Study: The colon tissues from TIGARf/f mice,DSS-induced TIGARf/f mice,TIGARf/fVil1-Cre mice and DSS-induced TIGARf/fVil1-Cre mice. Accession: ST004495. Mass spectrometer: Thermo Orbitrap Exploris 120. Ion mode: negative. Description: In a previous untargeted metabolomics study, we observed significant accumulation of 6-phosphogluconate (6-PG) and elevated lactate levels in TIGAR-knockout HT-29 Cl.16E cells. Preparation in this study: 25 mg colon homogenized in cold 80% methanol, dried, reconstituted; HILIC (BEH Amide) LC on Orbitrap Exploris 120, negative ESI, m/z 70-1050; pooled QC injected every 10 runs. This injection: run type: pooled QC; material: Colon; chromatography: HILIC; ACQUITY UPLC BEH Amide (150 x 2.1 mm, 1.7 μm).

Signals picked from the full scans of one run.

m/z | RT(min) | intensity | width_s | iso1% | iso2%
210.9310 | 2.07 | 2.0e5 | 25 | - | -
119.9704 | 2.09 | 4.2e5 | 5 | - | -
298.0238 | 2.10 | 1.5e5 | 3 | - | -
263.9684 | 2.11 | 8.2e5 | 4 | - | -
119.0350 | 2.11 | 3.0e5 | 4 | - | -
284.9527 | 2.11 | 1.8e5 | 4 | - | -
345.9710 | 2.11 | 1.6e5 | 4 | - | -
101.0244 | 2.11 | 9.6e5 | 2 | - | -
262.9707 | 2.11 | 5.8e5 | 3 | - | -
229.0204 | 2.11 | 1.8e5 | 3 | - | -
75.0088 | 2.12 | 7.0e5 | 4 | - | -
85.0295 | 2.12 | 6.3e5 | 3 | - | -
83.0139 | 2.12 | 4.0e5 | 4 | - | -
164.9863 | 2.12 | 1.6e5 | 4 | - | -
268.9645 | 2.12 | 1.5e5 | 4 | - | -
183.0066 | 2.12 | 7.3e5 | 4 | - | -
89.0244 | 2.12 | 6.2e5 | 4 | - | -
149.0608 | 2.12 | 5.5e5 | 5 | 13 | -
185.0036 | 2.12 | 2.5e5 | 4 | - | -
246.9532 | 2.13 | 1.9e5 | 4 | - | -
264.9657 | 2.13 | 1.8e5 | 3 | - | -
111.0088 | 2.13 | 7.4e5 | 4 | - | -
119.9707 | 2.13 | 3.9e5 | 4 | - | -
149.0341 | 2.13 | 1.7e5 | 4 | - | -
85.0043 | 2.14 | 1.2e6 | 3 | - | -
111.0198 | 2.14 | 1.2e6 | 1 | - | -
356.1029 | 2.14 | 4.8e5 | 4 | 18 | -
201.9791 | 2.14 | 3.2e5 | 14 | - | -
161.0356 | 2.15 | 1.8e5 | 9 | - | -
240.9021 | 2.15 | 1.5e5 | 18 | - | -
144.0455 | 2.15 | 7.1e5 | 26 | 14 | -
455.3164 | 2.15 | 2.3e5 | 6 | - | -
155.0615 | 2.15 | 1.5e5 | 11 | - | -
112.0233 | 2.16 | 9.8e5 | 1 | - | -
189.0669 | 2.16 | 2.3e5 | 6 | - | -
912.5756 | 2.16 | 1.7e5 | 14 | - | -
303.8825 | 2.16 | 1.5e5 | 12 | - | -
301.8871 | 2.16 | 2.9e5 | 12 | - | -
289.9313 | 2.16 | 2.0e5 | 14 | - | -
111.0564 | 2.16 | 1.5e5 | 8 | - | -
279.0293 | 2.17 | 6.8e5 | 7 | - | -
152.9114 | 2.17 | 2.0e5 | 19 | - | -
177.9348 | 2.17 | 1.7e5 | 12 | - | -
81.9532 | 2.17 | 1.9e5 | 11 | - | -
432.8961 | 2.17 | 1.7e5 | 8 | - | -
203.0872 | 2.18 | 3.0e5 | 13 | - | -
89.9655 | 2.18 | 3.5e5 | 13 | - | -
277.9653 | 2.18 | 3.0e5 | 9 | - | -
199.9874 | 2.18 | 3.0e5 | 6 | - | -
283.9144 | 2.18 | 2.3e5 | 12 | - | -
112.0171 | 2.19 | 3.5e5 | 3 | - | -
120.9731 | 2.19 | 3.4e5 | 8 | - | -
113.0243 | 2.19 | 2.6e5 | 5 | - | -
111.0149 | 2.19 | 2.4e5 | 2 | - | -
246.0326 | 2.19 | 2.1e5 | 4 | - | -
262.9414 | 2.19 | 1.1e6 | 7 | - | -
261.0033 | 2.20 | 2.3e5 | 4 | - | -
338.9875 | 2.20 | 2.0e5 | 4 | - | -
228.9562 | 2.20 | 2.0e5 | 5 | - | -
253.9853 | 2.20 | 7.2e5 | 5 | - | -
120.9755 | 2.20 | 6.2e5 | 10 | - | -
287.9797 | 2.20 | 5.9e5 | 5 | - | -
270.9644 | 2.20 | 3.1e5 | 5 | - | -
210.9347 | 2.20 | 2.0e5 | 4 | - | -
292.9311 | 2.20 | 1.7e5 | 4 | - | -
360.9695 | 2.20 | 1.6e5 | 5 | - | -
226.9608 | 2.21 | 5.4e5 | 5 | - | -
253.0316 | 2.21 | 2.9e5 | 5 | - | -
288.9769 | 2.21 | 2.5e5 | 5 | - | -
289.9565 | 2.21 | 2.3e5 | 5 | - | -
361.9675 | 2.21 | 2.1e5 | 4 | - | -
294.9727 | 2.21 | 1.6e5 | 4 | - | -
125.8925 | 2.21 | 1.4e5 | 33 | - | -
249.8919 | 2.21 | 4.3e5 | 17 | - | -
112.0171 | 2.21 | 4.0e5 | 2 | - | -
308.9640 | 2.21 | 3.8e5 | 5 | - | -
227.9585 | 2.21 | 3.7e5 | 5 | - | -
351.0117 | 2.21 | 2.3e5 | 5 | - | -
199.9018 | 2.21 | 2.0e5 | 16 | - | -
290.9543 | 2.21 | 1.9e5 | 5 | - | -
278.9673 | 2.21 | 1.6e5 | 4 | - | -
310.9589 | 2.21 | 1.6e5 | 4 | - | -
197.9064 | 2.22 | 4.9e5 | 17 | - | -
119.9716 | 2.22 | 4.4e5 | 2 | - | -
266.9155 | 2.22 | 3.5e5 | 24 | - | -
168.9787 | 2.22 | 2.9e5 | 5 | - | -
339.9853 | 2.22 | 2.3e5 | 3 | - | -
224.8711 | 2.22 | 2.1e5 | 24 | - | -
275.9604 | 2.22 | 1.8e5 | 5 | - | -
157.0870 | 2.22 | 1.6e5 | 7 | - | -
280.9399 | 2.22 | 1.5e5 | 12 | - | -
193.0230 | 2.22 | 1.2e6 | 5 | 7 | -
195.9976 | 2.22 | 9.0e5 | 5 | - | -
120.9755 | 2.22 | 5.1e5 | 2 | - | -
292.9758 | 2.22 | 2.3e5 | 5 | - | -
222.8742 | 2.22 | 2.2e5 | 29 | - | -
300.9491 | 2.22 | 1.9e5 | 4 | - | -
286.9820 | 2.22 | 6.8e5 | 5 | - | -
309.9616 | 2.22 | 4.8e5 | 5 | - | -
390.9665 | 2.23 | 1.6e5 | 6 | - | -
